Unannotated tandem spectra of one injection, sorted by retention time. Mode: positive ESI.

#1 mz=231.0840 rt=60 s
{"peak_mz": [83.0495, 84.0445, 86.0966, 95.0493, 102.0552, 107.0494, 107.0859, 109.1016, 110.0604, 111.0443, 114.0374, 126.0551, 128.0706, 130.0862, 133.0648, 139.0393, 140.0710, 153.0551, 153.0663, 195.0777, 196.1342, 199.0584, 200.1152, 213.0668, 213.1258, 214.1237, 214.1449, 231.0847],
 "rel_int": [21, 39, 54, 22, 25, 22, 22, 22, 24, 48, 20, 50, 40, 40, 21, 22, 28, 22, 21, 22, 27, 23, 22, 35, 34, 25, 37, 1000]}

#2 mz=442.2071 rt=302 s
{"peak_mz": [99.0441, 104.1071, 184.0734, 283.1331, 287.1279, 301.1073, 301.1437, 315.1229, 329.1017, 329.1388, 333.1337, 343.1544, 347.1123, 347.1498, 357.1337, 361.1277, 361.1658, 371.1493, 375.1066, 375.1446, 379.1384, 389.1213, 389.1602, 393.1185, 407.1325, 407.1717, 425.1335, 425.1847],
 "rel_int": [468, 459, 469, 377, 397, 460, 411, 456, 490, 551, 379, 545, 563, 488, 379, 647, 567, 398, 419, 527, 598, 476, 873, 452, 1000, 845, 504, 388]}

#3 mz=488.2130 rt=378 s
{"peak_mz": [109.0648, 184.0734, 217.0864, 227.1087, 231.1018, 255.1026, 269.1172, 273.1125, 283.0965, 287.1281, 301.1072, 315.1229, 319.1182, 333.1335, 343.1176, 347.1496, 361.1281, 375.1441, 379.1387, 389.1181, 393.1548, 403.1327, 403.1859, 407.1261, 421.1461, 435.1559, 439.1615, 453.1750],
 "rel_int": [444, 692, 439, 438, 479, 475, 450, 518, 526, 521, 625, 721, 477, 523, 711, 506, 816, 792, 661, 485, 902, 545, 439, 459, 1000, 456, 827, 771]}

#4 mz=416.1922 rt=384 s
{"peak_mz": [201.0911, 219.1017, 229.0865, 233.1173, 243.1022, 247.0969, 261.1125, 271.0969, 275.1282, 279.1231, 289.1076, 293.1389, 303.1232, 307.1181, 317.1024, 321.1337, 331.1178, 335.1127, 335.1494, 339.1445, 349.1285, 349.1657, 353.1603, 363.1442, 367.1390, 381.1550, 381.1929, 399.1658],
 "rel_int": [379, 408, 375, 370, 481, 425, 618, 442, 530, 401, 775, 385, 665, 577, 375, 1000, 417, 377, 475, 535, 916, 377, 468, 394, 967, 887, 391, 403]}

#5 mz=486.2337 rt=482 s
{"peak_mz": [104.1070, 109.0649, 119.0856, 167.0704, 181.0858, 184.0734, 257.1168, 271.1327, 281.1167, 285.1122, 299.1283, 303.1228, 313.1433, 317.1383, 327.1224, 331.1542, 341.1379, 345.1325, 345.1704, 359.1489, 373.1650, 377.1598, 387.1430, 391.1754, 405.1508, 419.1671, 437.1837, 451.1954],
 "rel_int": [468, 426, 367, 348, 405, 501, 406, 472, 348, 386, 639, 445, 472, 476, 513, 414, 394, 573, 371, 811, 412, 607, 510, 664, 622, 634, 1000, 583]}

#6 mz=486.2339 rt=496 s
{"peak_mz": [109.0649, 135.0807, 155.0704, 161.0965, 167.0706, 177.0912, 231.1020, 243.1024, 257.1175, 271.1328, 285.1125, 299.1281, 313.1433, 317.1383, 327.1223, 331.1542, 341.1378, 345.1327, 345.1703, 359.1487, 373.1654, 377.1596, 387.1410, 391.1752, 405.1533, 419.1652, 437.1831, 451.1901],
 "rel_int": [519, 400, 429, 405, 445, 425, 414, 426, 453, 573, 461, 650, 508, 658, 558, 492, 471, 673, 492, 1000, 435, 633, 610, 800, 622, 948, 938, 502]}

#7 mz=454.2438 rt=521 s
{"peak_mz": [81.0701, 91.0543, 93.0700, 105.0700, 107.0856, 119.0857, 131.0858, 133.1013, 135.0806, 161.0964, 184.0737, 229.1223, 246.0282, 267.1378, 299.1643, 327.1595, 341.1749, 345.1327, 345.1695, 355.1546, 359.1858, 373.1650, 387.1819, 405.1521, 405.1915, 419.2076, 436.2699, 437.2278],
 "rel_int": [374, 405, 468, 402, 456, 444, 425, 420, 419, 394, 623, 380, 1000, 372, 386, 510, 514, 390, 464, 386, 698, 393, 686, 483, 834, 570, 586, 413]}

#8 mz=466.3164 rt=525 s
{"peak_mz": [81.0701, 91.0544, 93.0699, 95.0856, 105.0699, 107.0855, 119.0856, 133.1014, 135.0807, 145.1012, 169.1012, 184.0734, 187.1120, 215.1279, 236.1496, 269.1540, 279.1381, 311.1645, 339.1595, 353.1745, 357.1706, 371.1858, 389.2007, 399.1799, 417.1933, 431.2044, 449.2233, 466.3169],
 "rel_int": [62, 53, 57, 58, 69, 55, 51, 49, 55, 68, 62, 120, 56, 108, 83, 50, 53, 65, 67, 61, 74, 124, 68, 120, 145, 120, 82, 1000]}

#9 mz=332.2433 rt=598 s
{"peak_mz": [81.0701, 91.0543, 93.0700, 95.0856, 97.0649, 105.0700, 107.0856, 109.1013, 119.0857, 121.1013, 131.0857, 145.1013, 146.1047, 149.0599, 159.1170, 160.1204, 169.1011, 170.1048, 187.1120, 187.1482, 188.1153, 199.0965, 205.1589, 219.1382, 220.1416, 237.1851, 282.1935, 300.2036],
 "rel_int": [730, 536, 579, 629, 808, 585, 427, 461, 1000, 432, 517, 980, 802, 958, 496, 536, 421, 597, 622, 707, 940, 493, 676, 546, 874, 606, 478, 636]}

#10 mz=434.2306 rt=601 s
{"peak_mz": [79.0545, 81.0701, 85.0650, 91.0543, 93.0700, 95.0493, 95.0857, 97.0650, 99.0442, 101.0599, 105.0700, 107.0857, 109.0650, 111.0442, 113.0599, 117.0700, 119.0857, 129.0548, 131.0705, 131.0856, 133.1014, 135.1169, 145.1014, 159.1170, 171.1169, 173.1326, 183.1167, 225.1044],
 "rel_int": [614, 1000, 511, 558, 789, 436, 736, 481, 908, 458, 570, 775, 445, 738, 670, 493, 700, 624, 459, 719, 505, 619, 478, 497, 409, 556, 459, 423]}

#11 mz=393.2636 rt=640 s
{"peak_mz": [79.0544, 81.0702, 91.0540, 93.0701, 95.0856, 105.0699, 107.0856, 109.1011, 117.0547, 119.0855, 121.1013, 123.0804, 131.0858, 133.1012, 135.0803, 135.1172, 143.0858, 145.1013, 149.0234, 149.0961, 157.1014, 159.1176, 171.1170, 173.0960, 277.1798, 305.2105, 361.2357, 393.2607],
 "rel_int": [175, 302, 209, 249, 260, 273, 301, 173, 181, 321, 206, 147, 210, 220, 169, 229, 191, 263, 197, 165, 190, 210, 181, 146, 144, 139, 277, 1000]}

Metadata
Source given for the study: Ocean Environmental Samples
Instrument: Q Exactive
Method: Q Exactive
Project: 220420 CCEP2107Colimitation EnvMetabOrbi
